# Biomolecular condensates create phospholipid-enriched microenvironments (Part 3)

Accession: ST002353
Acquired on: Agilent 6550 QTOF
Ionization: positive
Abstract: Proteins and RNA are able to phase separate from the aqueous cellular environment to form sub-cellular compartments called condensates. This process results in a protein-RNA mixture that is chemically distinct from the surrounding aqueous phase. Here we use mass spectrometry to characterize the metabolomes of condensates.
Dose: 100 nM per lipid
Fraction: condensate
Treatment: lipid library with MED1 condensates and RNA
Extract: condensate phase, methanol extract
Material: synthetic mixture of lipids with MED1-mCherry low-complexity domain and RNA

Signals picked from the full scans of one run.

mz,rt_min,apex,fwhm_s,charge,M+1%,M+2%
209.154,25.34,1.7e4,10,-,-,-
327.213,25.34,1.2e4,6,-,-,-
372.253,25.34,7.6e3,39,-,-,-
715.489,25.34,6.0e3,32,-,-,-
629.152,25.34,5.3e3,17,-,-,-
167.106,25.34,5.0e3,17,-,-,-
400.254,25.34,4.9e3,30,-,-,-
291.158,25.34,4.0e3,5,-,-,-
215.094,25.34,3.5e3,18,-,-,-
194.121,25.34,2.9e3,8,-,-,-
354.244,25.35,5.1e3,12,-,-,-
255.194,25.35,4.4e3,6,-,-,-
274.221,25.35,3.3e3,11,-,-,-
229.088,25.37,4.8e3,10,-,-,-
157.087,25.37,3.4e3,14,-,-,-
256.159,25.37,3.1e3,14,-,-,-
359.223,25.37,2.8e3,19,-,-,-
147.066,25.37,2.7e3,16,-,-,-
244.226,25.37,2.6e3,17,-,-,-
135.115,25.37,2.3e3,9,-,-,-
226.213,25.37,2.2e3,11,-,-,-
413.298,25.37,2.0e3,11,-,-,-
375.017,25.39,3.5e3,16,-,-,-
197.119,25.39,3.2e3,7,-,-,-
323.261,25.39,2.2e3,7,-,-,-
350.149,25.40,4.2e3,6,-,-,-
305.262,25.40,2.8e3,11,-,-,-
156.074,25.40,2.6e3,8,-,-,-
171.100,25.42,8.1e3,28,-,-,-
371.199,25.42,5.6e3,14,-,-,-
299.229,25.42,4.7e3,11,-,-,-
643.168,25.42,4.5e3,19,-,-,-
333.289,25.42,2.5e3,10,-,-,-
198.159,25.43,1.2e4,10,-,-,-
681.123,25.43,3.8e3,14,-,-,-
667.108,25.43,3.6e3,13,-,-,-
261.156,25.43,3.6e3,12,-,-,-
389.033,25.43,3.2e3,14,-,-,-
117.112,25.45,1.3e4,17,-,-,-
313.192,25.45,8.2e3,6,-,-,-
